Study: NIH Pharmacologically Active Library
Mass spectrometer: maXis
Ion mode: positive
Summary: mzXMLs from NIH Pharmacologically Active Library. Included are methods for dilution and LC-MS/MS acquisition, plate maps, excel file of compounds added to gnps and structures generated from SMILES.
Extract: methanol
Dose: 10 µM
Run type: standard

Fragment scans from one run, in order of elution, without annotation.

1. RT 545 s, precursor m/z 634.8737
#1 48.072: 250
#2 53.892: 282
#3 70.953: 287
#4 109.022: 308
#5 135.096: 255
#6 158.962: 999
#7 159.965: 250
#8 163.120: 340
#9 215.153: 287
#10 226.952: 755
#11 252.879: 255
#12 271.160: 255
#13 351.422: 319
#14 362.926: 282
#15 415.197: 313
#16 415.302: 260
#17 557.615: 255
#18 565.410: 260

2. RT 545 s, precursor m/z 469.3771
#1 91.049: 375
#2 109.095: 358
#3 137.139: 416
#4 139.071: 425
#5 159.118: 458
#6 184.877: 999
#7 198.966: 425
#8 215.168: 425
#9 253.186: 508
#10 255.051: 383
#11 269.223: 391
#12 287.175: 566
#13 309.276: 358
#14 334.249: 350
#15 436.338: 408
#16 467.330: 866
#17 467.371: 466
#18 467.382: 533

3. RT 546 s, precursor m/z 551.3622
#1 117.960: 570
#2 122.090: 485
#3 122.112: 514
#4 123.090: 448
#5 197.978: 514
#6 215.089: 495
#7 261.185: 439
#8 298.354: 467
#9 299.346: 476
#10 313.177: 709
#11 380.246: 541
#12 425.214: 495
#13 446.807: 495
#14 509.355: 672
#15 511.372: 532
#16 514.419: 439
#17 549.393: 626
#18 551.364: 999

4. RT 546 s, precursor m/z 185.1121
#1 73.950: 441
#2 100.955: 396
#3 105.068: 378
#4 115.975: 432
#5 116.968: 450
#6 118.967: 324
#7 126.964: 729
#8 129.066: 369
#9 142.059: 378
#10 142.080: 468
#11 143.069: 369
#12 146.094: 360
#13 155.064: 315
#14 156.080: 999
#15 157.081: 459
#16 169.076: 369
#17 170.079: 387
#18 185.110: 441

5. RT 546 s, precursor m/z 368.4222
#1 76.049: 331
#2 165.974: 393
#3 170.103: 289
#4 172.107: 303
#5 179.083: 317
#6 184.886: 358
#7 185.891: 276
#8 191.160: 296
#9 213.155: 331
#10 231.111: 276
#11 242.015: 269
#12 264.162: 372
#13 266.155: 317
#14 269.148: 358
#15 281.172: 310
#16 352.307: 289
#17 352.392: 276
#18 368.422: 999

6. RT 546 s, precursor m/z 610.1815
#1 147.066: 368
#2 149.044: 681
#3 221.080: 768
#4 225.042: 415
#5 239.099: 701
#6 265.020: 372
#7 267.000: 756
#8 268.000: 325
#9 281.052: 999
#10 285.010: 537
#11 286.006: 540
#12 299.061: 839
#13 326.967: 372
#14 355.070: 713
#15 356.063: 556
#16 357.065: 317
#17 400.985: 544
#18 608.425: 447

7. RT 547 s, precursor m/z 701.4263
#1 132.096: 220
#2 137.112: 233
#3 145.105: 237
#4 155.126: 273
#5 163.052: 273
#6 203.032: 229
#7 226.951: 999
#8 244.140: 242
#9 265.069: 220
#10 358.879: 264
#11 460.778: 305
#12 469.385: 224
#13 495.287: 229
#14 645.366: 372
#15 646.361: 372
#16 647.369: 251
#17 699.460: 246
#18 701.421: 811

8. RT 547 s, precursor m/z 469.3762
#1 79.906: 488
#2 107.073: 500
#3 121.105: 569
#4 129.986: 906
#5 136.083: 488
#6 163.154: 581
#7 177.110: 569
#8 177.166: 569
#9 197.968: 523
#10 203.185: 558
#11 209.144: 593
#12 263.151: 465
#13 273.104: 581
#14 306.148: 500
#15 400.172: 534
#16 454.456: 511
#17 467.382: 999
#18 467.438: 569

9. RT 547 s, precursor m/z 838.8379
#1 158.968: 493
#2 168.105: 301
#3 172.110: 295
#4 173.079: 275
#5 178.134: 295
#6 184.110: 269
#7 226.955: 999
#8 296.862: 340
#9 350.874: 307
#10 352.875: 288
#11 362.934: 275
#12 423.017: 333
#13 430.910: 301
#14 505.255: 320
#15 519.256: 288
#16 546.830: 295
#17 705.508: 346
#18 761.583: 282

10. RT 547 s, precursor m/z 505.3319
#1 133.100: 182
#2 151.136: 173
#3 160.833: 173
#4 161.131: 186
#5 215.785: 200
#6 226.948: 173
#7 244.866: 173
#8 285.188: 191
#9 323.093: 173
#10 348.804: 177
#11 359.166: 223
#12 414.379: 191
#13 467.333: 404
#14 470.265: 254
#15 484.021: 186
#16 486.432: 204
#17 502.351: 218
#18 505.330: 999

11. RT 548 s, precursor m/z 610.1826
#1 147.063: 355
#2 149.044: 238
#3 221.085: 464
#4 222.087: 435
#5 225.042: 397
#6 239.094: 456
#7 265.021: 481
#8 266.995: 999
#9 281.050: 916
#10 283.034: 238
#11 285.009: 832
#12 299.066: 297
#13 355.068: 727
#14 356.067: 568
#15 400.983: 284
#16 418.993: 364
#17 497.304: 242
#18 567.440: 360

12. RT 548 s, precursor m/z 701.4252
#1 129.991: 235
#2 158.964: 428
#3 194.194: 203
#4 226.954: 249
#5 281.827: 207
#6 283.061: 207
#7 315.149: 203
#8 346.796: 198
#9 414.837: 203
#10 430.926: 276
#11 431.199: 239
#12 495.256: 207
#13 512.253: 198
#14 645.373: 249
#15 699.440: 239
#16 699.498: 212
#17 699.704: 244
#18 701.425: 999

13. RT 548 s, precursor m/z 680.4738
#1 177.115: 337
#2 334.850: 273
#3 361.232: 251
#4 383.137: 631
#5 439.197: 903
#6 440.210: 315
#7 461.137: 299
#8 495.269: 999
#9 519.337: 273
#10 545.379: 267
#11 551.041: 353
#12 551.319: 577
#13 584.237: 257
#14 607.392: 732
#15 608.384: 267
#16 609.390: 337
#17 678.443: 342
#18 678.455: 305

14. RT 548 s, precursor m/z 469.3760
#1 95.089: 694
#2 122.094: 999
#3 136.072: 777
#4 149.132: 555
#5 184.887: 555
#6 212.108: 722
#7 249.258: 680
#8 259.040: 569
#9 302.073: 610
#10 313.043: 596
#11 317.156: 555
#12 321.149: 555
#13 353.245: 708
#14 394.466: 680
#15 449.163: 569
#16 452.197: 624
#17 467.333: 666
#18 467.389: 874

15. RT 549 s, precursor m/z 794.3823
#1 99.946: 363
#2 109.109: 291
#3 150.120: 303
#4 158.969: 303
#5 219.160: 387
#6 233.152: 256
#7 277.132: 262
#8 277.914: 280
#9 285.131: 268
#10 296.162: 262
#11 298.083: 280
#12 340.079: 268
#13 353.230: 345
#14 367.940: 291
#15 428.673: 268
#16 457.358: 327
#17 711.377: 280
#18 794.389: 999

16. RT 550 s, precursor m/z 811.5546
#1 158.959: 795
#2 186.858: 703
#3 203.015: 703
#4 242.845: 684
#5 243.142: 999
#6 270.973: 870
#7 274.214: 851
#8 279.280: 758
#9 314.171: 888
#10 401.211: 888
#11 409.825: 684
#12 421.826: 703
#13 424.426: 684
#14 477.296: 814
#15 480.388: 703
#16 503.292: 832
#17 657.615: 758
#18 808.518: 721

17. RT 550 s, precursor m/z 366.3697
#1 95.086: 568
#2 97.066: 620
#3 97.101: 879
#4 135.828: 689
#5 151.029: 551
#6 170.051: 999
#7 171.098: 603
#8 173.117: 982
#9 175.102: 551
#10 211.957: 740
#11 246.126: 861
#12 261.191: 637
#13 266.149: 551
#14 273.160: 861
#15 281.139: 723
#16 291.128: 551
#17 349.157: 740
#18 357.030: 740

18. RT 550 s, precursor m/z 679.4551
#1 135.001: 393
#2 252.044: 377
#3 292.948: 369
#4 301.907: 401
#5 327.076: 369
#6 351.217: 410
#7 376.287: 336
#8 410.272: 418
#9 412.695: 360
#10 439.187: 999
#11 495.269: 500
#12 495.322: 360
#13 496.265: 524
#14 512.259: 377
#15 551.327: 500
#16 569.333: 508
#17 677.436: 360
#18 679.454: 999

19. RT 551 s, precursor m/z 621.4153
#1 158.970: 208
#2 179.179: 264
#3 251.860: 199
#4 269.210: 176
#5 279.116: 190
#6 307.881: 166
#7 311.299: 217
#8 324.934: 185
#9 413.730: 194
#10 439.212: 287
#11 451.270: 236
#12 543.794: 199
#13 579.469: 282
#14 599.509: 190
#15 618.587: 199
#16 619.417: 204
#17 619.895: 190
#18 621.414: 999

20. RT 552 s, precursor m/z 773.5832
#1 158.970: 338
#2 163.105: 359
#3 166.128: 323
#4 178.998: 431
#5 219.174: 769
#6 220.171: 546
#7 267.840: 345
#8 283.252: 338
#9 306.189: 323
#10 309.220: 331
#11 406.250: 345
#12 418.806: 374
#13 494.799: 338
#14 542.662: 323
#15 610.112: 359
#16 662.370: 410
#17 771.572: 417
#18 773.585: 999

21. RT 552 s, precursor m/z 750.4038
#1 145.049: 91
#2 237.156: 93
#3 315.057: 93
#4 368.351: 83
#5 390.743: 82
#6 487.185: 107
#7 506.086: 90
#8 506.234: 90
#9 655.312: 110
#10 679.299: 94
#11 693.353: 137
#12 694.328: 93
#13 694.367: 93
#14 695.348: 154
#15 709.378: 999
#16 710.382: 393
#17 711.378: 780
#18 712.375: 203

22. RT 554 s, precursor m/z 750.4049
#1 102.086: 143
#2 119.058: 154
#3 251.084: 130
#4 315.052: 125
#5 387.214: 177
#6 388.393: 130
#7 438.303: 128
#8 631.420: 146
#9 634.314: 154
#10 653.308: 128
#11 693.357: 214
#12 694.358: 146
#13 695.343: 185
#14 709.371: 999
#15 709.826: 123
#16 710.379: 639
#17 711.379: 457
#18 712.381: 235

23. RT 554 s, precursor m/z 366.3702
#1 121.857: 895
#2 136.097: 687
#3 139.109: 770
#4 165.206: 270
#5 177.963: 603
#6 194.013: 728
#7 218.950: 354
#8 257.984: 541
#9 285.262: 270
#10 329.101: 645
#11 339.953: 583
#12 349.249: 520
#13 364.218: 999

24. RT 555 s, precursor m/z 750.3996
#1 113.089: 116
#2 116.084: 114
#3 119.080: 111
#4 166.049: 124
#5 263.176: 121
#6 349.733: 163
#7 461.679: 134
#8 463.152: 114
#9 487.171: 131
#10 489.168: 121
#11 693.348: 143
#12 709.380: 999
#13 710.385: 665
#14 711.275: 129
#15 711.380: 371
#16 712.139: 116
#17 712.378: 304
#18 712.476: 114

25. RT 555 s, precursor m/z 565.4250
#1 116.106: 386
#2 121.100: 320
#3 168.089: 452
#4 197.866: 443
#5 209.083: 396
#6 216.088: 415
#7 356.375: 358
#8 365.850: 358
#9 379.827: 377
#10 408.950: 386
#11 411.793: 405
#12 439.203: 415
#13 440.848: 481
#14 478.026: 424
#15 523.390: 330
#16 523.440: 330
#17 563.375: 999
#18 565.418: 631

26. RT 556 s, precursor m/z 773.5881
#1 217.160: 356
#2 219.173: 999
#3 247.905: 248
#4 257.904: 337
#5 342.910: 274
#6 345.288: 395
#7 410.054: 337
#8 421.462: 331
#9 459.292: 318
#10 511.325: 261
#11 525.970: 331
#12 551.844: 337
#13 616.865: 255
#14 619.320: 318
#15 637.662: 255
#16 741.122: 286
#17 743.454: 255
#18 773.584: 547

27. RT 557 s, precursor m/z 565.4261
#1 160.984: 392
#2 166.120: 344
#3 170.926: 384
#4 204.182: 384
#5 232.924: 392
#6 235.965: 360
#7 248.947: 384
#8 311.193: 352
#9 326.924: 471
#10 331.174: 392
#11 371.943: 360
#12 394.367: 368
#13 428.305: 480
#14 459.245: 440
#15 487.301: 392
#16 549.009: 392
#17 563.363: 999
#18 565.431: 496

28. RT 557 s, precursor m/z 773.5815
#1 214.911: 324
#2 217.806: 324
#3 219.170: 999
#4 229.193: 367
#5 234.908: 410
#6 250.151: 418
#7 276.985: 418
#8 291.168: 461
#9 298.207: 401
#10 356.732: 359
#11 361.277: 444
#12 449.723: 461
#13 511.347: 376
#14 567.088: 410
#15 574.358: 427
#16 660.286: 452
#17 662.707: 444
#18 758.525: 367

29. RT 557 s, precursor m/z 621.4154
#1 160.984: 577
#2 170.942: 538
#3 172.120: 500
#4 176.932: 500
#5 214.913: 999
#6 215.089: 551
#7 239.119: 564
#8 250.938: 756
#9 266.935: 807
#10 366.292: 615
#11 374.135: 525
#12 454.319: 743
#13 500.781: 500
#14 506.744: 577
#15 511.888: 666
#16 545.150: 653
#17 603.698: 589
#18 619.567: 564

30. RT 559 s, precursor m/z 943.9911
#1 156.886: 467
#2 198.935: 376
#3 246.772: 376
#4 250.910: 376
#5 344.872: 477
#6 474.818: 385
#7 476.826: 385
#8 492.830: 403
#9 511.258: 367
#10 521.261: 422
#11 553.814: 385
#12 627.211: 403
#13 776.768: 376
#14 810.550: 449
#15 843.566: 486
#16 863.230: 578
#17 890.524: 422
#18 943.989: 999

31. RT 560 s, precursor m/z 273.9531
#1 56.035: 445
#2 112.918: 363
#3 122.863: 454
#4 124.995: 409
#5 139.896: 481
#6 140.919: 736
#7 156.959: 390
#8 158.928: 581
#9 160.883: 372
#10 163.929: 436
#11 170.925: 554
#12 183.136: 481
#13 186.920: 999
#14 208.959: 418
#15 214.918: 663
#16 231.862: 463
#17 232.931: 509
#18 245.217: 381

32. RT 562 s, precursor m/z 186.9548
#1 79.980: 500
#2 98.959: 999
#3 100.928: 333
#4 106.904: 354
#5 114.959: 479
#6 116.973: 333
#7 118.963: 385
#8 125.982: 416
#9 126.965: 385
#10 128.951: 375
#11 130.932: 531
#12 132.944: 572
#13 160.008: 427
#14 160.903: 677
#15 170.097: 437
#16 171.088: 406
#17 172.112: 448
#18 179.918: 572

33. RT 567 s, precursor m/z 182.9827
#1 95.971: 549
#2 97.965: 999
#3 98.965: 390
#4 110.059: 539
#5 113.941: 619
#6 117.953: 320
#7 126.970: 430
#8 128.951: 549
#9 130.977: 460
#10 131.080: 490
#11 134.938: 360
#12 140.946: 390
#13 143.088: 490
#14 155.054: 460
#15 164.064: 619
#16 166.115: 350
#17 170.063: 400
#18 181.089: 450

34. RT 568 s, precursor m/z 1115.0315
#1 51.041: 90
#2 142.075: 97
#3 174.008: 97
#4 176.023: 122
#5 182.972: 115
#6 183.893: 107
#7 185.847: 120
#8 192.017: 117
#9 193.083: 95
#10 194.034: 999
#11 195.096: 122
#12 196.032: 720
#13 206.012: 120
#14 654.616: 87
#15 669.617: 112
#16 922.930: 142
#17 927.907: 90
#18 960.603: 110

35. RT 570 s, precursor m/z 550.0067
#1 101.948: 426
#2 115.959: 999
#3 117.959: 647
#4 117.977: 336
#5 146.075: 369
#6 155.983: 360
#7 310.870: 377
#8 311.207: 319
#9 338.099: 336
#10 356.714: 344
#11 357.861: 475
#12 406.310: 360
#13 421.307: 328
#14 428.091: 590
#15 453.954: 385
#16 472.338: 328
#17 472.706: 328
#18 520.689: 352

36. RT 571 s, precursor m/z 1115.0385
#1 54.072: 100
#2 80.951: 78
#3 165.032: 128
#4 175.039: 118
#5 192.008: 115
#6 194.033: 999
#7 195.021: 115
#8 195.039: 85
#9 196.031: 488
#10 197.037: 123
#11 198.048: 98
#12 199.097: 98
#13 201.791: 85
#14 689.542: 183
#15 737.989: 83
#16 863.640: 80
#17 909.315: 85
#18 924.927: 80

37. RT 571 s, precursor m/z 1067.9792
#1 134.952: 505
#2 150.990: 440
#3 164.981: 795
#4 166.985: 623
#5 174.977: 462
#6 176.977: 999
#7 271.225: 419
#8 447.380: 408
#9 743.558: 419
#10 763.984: 387
#11 827.417: 612
#12 841.555: 408
#13 873.259: 569
#14 884.181: 398
#15 935.490: 462
#16 968.597: 408
#17 1011.951: 398
#18 1067.980: 902

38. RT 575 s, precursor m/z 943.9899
#1 355.853: 555
#2 401.028: 322
#3 496.430: 522
#4 570.687: 333
#5 575.585: 333
#6 576.302: 400
#7 638.261: 477
#8 643.012: 366
#9 684.768: 444
#10 689.761: 333
#11 731.531: 688
#12 737.633: 389
#13 745.910: 621
#14 790.637: 422
#15 792.015: 333
#16 794.739: 400
#17 921.991: 289
#18 943.990: 999

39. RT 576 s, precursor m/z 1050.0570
#1 114.103: 494
#2 122.971: 296
#3 129.050: 999
#4 130.056: 823
#5 433.930: 296
#6 610.628: 373
#7 775.044: 395
#8 779.561: 593
#9 786.585: 439
#10 789.966: 362
#11 798.537: 384
#12 808.586: 538
#13 861.483: 439
#14 865.659: 505
#15 866.567: 307
#16 876.839: 340
#17 883.956: 373
#18 987.539: 329

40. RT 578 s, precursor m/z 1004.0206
#1 86.925: 310
#2 169.035: 539
#3 420.833: 450
#4 536.877: 230
#5 600.333: 260
#6 619.587: 290
#7 694.752: 270
#8 727.794: 300
#9 770.711: 270
#10 793.684: 250
#11 844.606: 360
#12 846.516: 240
#13 902.204: 280
#14 920.664: 320
#15 921.999: 290
#16 922.979: 470
#17 944.010: 999
#18 944.980: 260

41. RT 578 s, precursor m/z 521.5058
#1 183.066: 606
#2 249.852: 803
#3 277.771: 553
#4 296.847: 571
#5 331.859: 731
#6 369.961: 642
#7 376.854: 981
#8 381.726: 606
#9 383.966: 642
#10 391.967: 678
#11 393.289: 749
#12 393.849: 660
#13 408.298: 803
#14 415.822: 749
#15 424.812: 963
#16 445.079: 660
#17 456.795: 999
#18 462.146: 642

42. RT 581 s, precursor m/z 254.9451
#1 117.036: 426
#2 149.903: 356
#3 150.908: 391
#4 151.001: 356
#5 151.910: 321
#6 165.063: 400
#7 165.902: 443
#8 167.916: 460
#9 168.920: 860
#10 169.926: 487
#11 170.932: 408
#12 179.910: 330
#13 182.904: 313
#14 183.910: 999
#15 185.925: 400
#16 205.832: 348
#17 206.919: 330
#18 213.917: 348

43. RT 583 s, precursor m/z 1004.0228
#1 605.665: 311
#2 639.825: 311
#3 657.971: 289
#4 688.303: 300
#5 710.649: 344
#6 742.077: 444
#7 768.767: 511
#8 796.799: 300
#9 816.955: 477
#10 825.831: 577
#11 828.676: 278
#12 862.318: 377
#13 925.036: 244
#14 937.999: 300
#15 943.928: 311
#16 944.012: 999
#17 944.973: 500
#18 944.988: 422

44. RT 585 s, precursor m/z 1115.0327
#1 55.072: 188
#2 92.945: 223
#3 133.974: 153
#4 167.007: 150
#5 169.130: 150
#6 194.034: 999
#7 195.037: 160
#8 196.033: 703
#9 197.120: 150
#10 199.057: 202
#11 204.026: 139
#12 338.081: 150
#13 445.071: 125
#14 520.026: 153
#15 663.005: 167
#16 866.544: 132
#17 931.628: 129
#18 1031.942: 122

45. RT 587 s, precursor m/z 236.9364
#1 92.949: 140
#2 128.949: 342
#3 135.948: 491
#4 157.081: 324
#5 165.900: 315
#6 168.130: 508
#7 168.921: 999
#8 172.902: 386
#9 178.926: 263
#10 185.924: 412
#11 186.937: 333
#12 190.885: 421
#13 191.942: 307
#14 193.886: 333
#15 194.096: 464
#16 203.938: 254
#17 216.944: 280
#18 221.838: 254

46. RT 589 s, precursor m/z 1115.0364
#1 151.832: 159
#2 156.020: 139
#3 159.932: 174
#4 166.038: 209
#5 168.040: 201
#6 174.153: 139
#7 176.005: 170
#8 194.034: 999
#9 195.036: 147
#10 195.054: 217
#11 196.032: 232
#12 197.036: 205
#13 212.003: 197
#14 625.672: 190
#15 794.341: 151
#16 868.478: 151
#17 908.619: 147
#18 968.027: 147

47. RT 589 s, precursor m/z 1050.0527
#1 69.020: 248
#2 124.995: 169
#3 129.050: 999
#4 348.993: 203
#5 470.251: 384
#6 516.288: 226
#7 547.793: 260
#8 676.672: 203
#9 739.709: 192
#10 746.943: 322
#11 786.110: 198
#12 855.907: 175
#13 858.856: 203
#14 859.422: 226
#15 877.146: 231
#16 943.969: 226
#17 944.992: 299
#18 1006.936: 181

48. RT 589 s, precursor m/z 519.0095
#1 175.983: 723
#2 183.004: 637
#3 194.857: 913
#4 197.080: 637
#5 278.890: 637
#6 297.791: 672
#7 302.855: 827
#8 316.394: 775
#9 321.873: 740
#10 344.379: 775
#11 347.381: 655
#12 359.218: 999
#13 361.810: 586
#14 381.307: 723
#15 422.317: 758
#16 439.792: 586
#17 449.259: 689
#18 475.098: 810

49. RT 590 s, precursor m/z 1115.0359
#1 107.961: 309
#2 176.025: 228
#3 179.006: 302
#4 192.012: 255
#5 194.033: 999
#6 196.029: 731
#7 199.091: 282
#8 206.032: 215
#9 360.827: 295
#10 438.874: 255
#11 445.172: 302
#12 568.953: 309
#13 571.938: 422
#14 679.616: 208
#15 689.971: 228
#16 760.693: 235
#17 784.610: 221
#18 925.012: 255

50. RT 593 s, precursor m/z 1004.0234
#1 602.710: 484
#2 630.750: 368
#3 706.342: 400
#4 757.648: 379
#5 774.988: 337
#6 776.601: 515
#7 784.749: 400
#8 820.606: 410
#9 832.939: 421
#10 849.571: 358
#11 862.850: 326
#12 880.904: 347
#13 921.986: 368
#14 932.788: 315
#15 943.987: 999
#16 944.093: 305
#17 944.992: 400
#18 1001.650: 631

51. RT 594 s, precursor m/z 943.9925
#1 133.985: 474
#2 225.206: 646
#3 259.239: 404
#4 288.843: 343
#5 403.495: 555
#6 611.863: 323
#7 620.262: 404
#8 624.358: 394
#9 636.803: 404
#10 665.698: 343
#11 698.461: 333
#12 715.193: 373
#13 735.088: 394
#14 750.560: 333
#15 787.394: 333
#16 833.531: 313
#17 878.537: 444
#18 943.989: 999

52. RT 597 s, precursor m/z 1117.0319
#1 44.994: 238
#2 147.082: 176
#3 176.020: 295
#4 181.001: 210
#5 193.072: 187
#6 194.034: 999
#7 195.033: 261
#8 196.031: 971
#9 210.086: 267
#10 450.377: 153
#11 833.783: 148
#12 847.292: 165
#13 898.536: 187
#14 917.947: 278
#15 920.596: 165
#16 944.006: 159
#17 968.645: 204
#18 993.859: 165

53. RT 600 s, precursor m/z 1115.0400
#1 113.863: 192
#2 173.987: 192
#3 176.028: 202
#4 176.985: 217
#5 189.989: 202
#6 193.816: 262
#7 194.035: 999
#8 195.063: 192
#9 196.036: 459
#10 267.117: 192
#11 311.910: 182
#12 469.306: 182
#13 732.926: 298
#14 740.018: 166
#15 880.558: 161
#16 889.194: 328
#17 919.046: 212
#18 1001.807: 212
